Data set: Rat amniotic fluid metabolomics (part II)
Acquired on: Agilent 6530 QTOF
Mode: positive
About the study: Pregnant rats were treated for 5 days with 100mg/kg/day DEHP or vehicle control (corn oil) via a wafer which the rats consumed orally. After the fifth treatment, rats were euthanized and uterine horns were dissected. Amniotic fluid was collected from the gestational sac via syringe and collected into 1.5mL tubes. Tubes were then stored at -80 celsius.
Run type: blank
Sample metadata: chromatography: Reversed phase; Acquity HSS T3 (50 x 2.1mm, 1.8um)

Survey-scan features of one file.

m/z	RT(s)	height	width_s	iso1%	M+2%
373.273	1227	1.8e4	5	30	6
431.278	1227	1.6e4	5	-	-
224.125	1227	1.4e4	4	25	-
356.263	1227	1.1e4	5	27	-
355.262	1227	1.0e4	5	-	-
142.974	1227	4.4e3	26	-	-
273.148	1227	4.3e3	6	23	-
299.644	1228	3.7e3	6	32	-
163.075	1230	7.9e3	9	-	-
129.027	1230	3.8e3	147	-	-
505.278	1230	9.0e3	5	33	-
271.242	1230	6.2e3	6	23	-
521.242	1230	4.6e3	4	-	-
582.250	1232	5.1e3	4	-	-
237.150	1232	3.6e3	6	-	-
357.279	1233	2.3e4	5	28	5
398.327	1233	1.7e4	9	29	6
282.279	1233	9.2e3	4	27	-
322.271	1233	5.9e3	4	-	-
375.288	1233	4.2e3	4	-	-
477.254	1234	7.3e3	5	31	-
355.227	1235	1.4e4	5	27	-
373.237	1235	5.8e3	4	25	-
289.156	1236	1.1e4	4	15	-
127.985	1239	5.8e3	378	-	-
279.161	1240	2.6e4	4	18	-
149.024	1241	1.1e4	5	-	-
57.071	1241	6.9e3	4	-	-
579.293	1241	6.7e3	4	39	-
363.113	1241	5.3e3	5	24	-
583.256	1241	5.2e3	6	-	-
200.084	1241	4.5e3	5	24	-
144.983	1242	3.7e3	163	-	-
488.269	1244	2.2e4	5	32	-
289.155	1244	1.0e4	4	15	-
414.301	1244	7.8e3	4	-	-
267.175	1244	3.7e3	4	-	-
235.633	1244	1.1e4	5	38	-
265.154	1244	1.0e4	5	31	-
469.298	1244	7.5e3	4	60	-
336.129	1245	1.5e4	6	-	-
313.146	1245	7.2e3	5	26	-
339.251	1245	5.8e3	5	24	-
337.113	1246	6.1e3	4	-	-
365.211	1249	1.2e4	6	27	-
332.262	1250	7.9e3	5	-	-
373.235	1250	2.0e4	7	26	8
205.086	1250	1.9e4	4	14	-
149.023	1250	1.5e4	4	-	-
579.294	1250	1.4e4	3	36	10
179.571	1250	8.7e3	4	-	-
200.084	1250	6.9e3	5	21	-
363.113	1251	7.0e3	4	25	-
455.313	1251	6.6e3	5	39	-
302.069	1251	3.6e3	5	-	-
415.318	1251	5.1e3	5	-	-
142.976	1252	4.0e3	18	-	-
389.232	1252	3.9e3	17	27	-
397.235	1258	6.9e3	5	27	-
302.305	1258	1.6e4	4	23	-
317.209	1259	7.1e3	6	-	-
277.215	1259	6.9e3	5	26	-
378.241	1260	1.3e4	9	27	7
142.976	1260	3.7e3	4	-	-
393.262	1262	5.7e3	4	26	-
446.324	1262	5.6e3	4	-	-
373.236	1263	1.9e4	4	21	-
279.230	1264	7.0e3	3	-	-
266.144	1265	3.9e3	4	-	-
448.343	1266	2.1e4	4	33	6
389.199	1266	5.4e3	3	27	-
321.237	1266	4.4e3	34	-	-
143.992	1267	9.6e3	139	-	-
333.204	1267	1.5e4	4	22	-
349.174	1267	7.5e3	5	-	-
397.236	1268	8.1e3	7	30	-
253.215	1268	6.7e3	7	24	-
115.958	1268	4.4e3	111	-	-
311.220	1268	3.7e3	11	-	-
383.222	1268	3.7e3	6	29	-
265.178	1270	1.5e4	6	19	-
365.210	1270	1.6e4	7	-	-
366.209	1270	5.4e3	4	-	-
358.277	1271	1.1e4	4	27	-
562.348	1271	5.3e3	4	38	-
281.245	1271	1.1e4	2	-	-
355.222	1271	9.8e3	3	-	-
540.366	1271	9.5e3	4	34	8
289.660	1271	9.1e3	5	27	-
198.625	1271	9.0e3	4	31	-
178.113	1271	8.3e3	3	21	-
299.256	1271	4.1e3	4	-	-
269.210	1272	7.9e3	4	18	-
317.211	1272	4.8e3	10	-	-
402.358	1273	4.7e3	3	29	-
337.107	1273	5.8e3	29	-	-
413.268	1274	4.9e3	5	-	-
301.212	1274	4.2e3	6	-	-
393.308	1275	4.9e3	5	27	-
371.325	1275	4.8e3	4	-	-
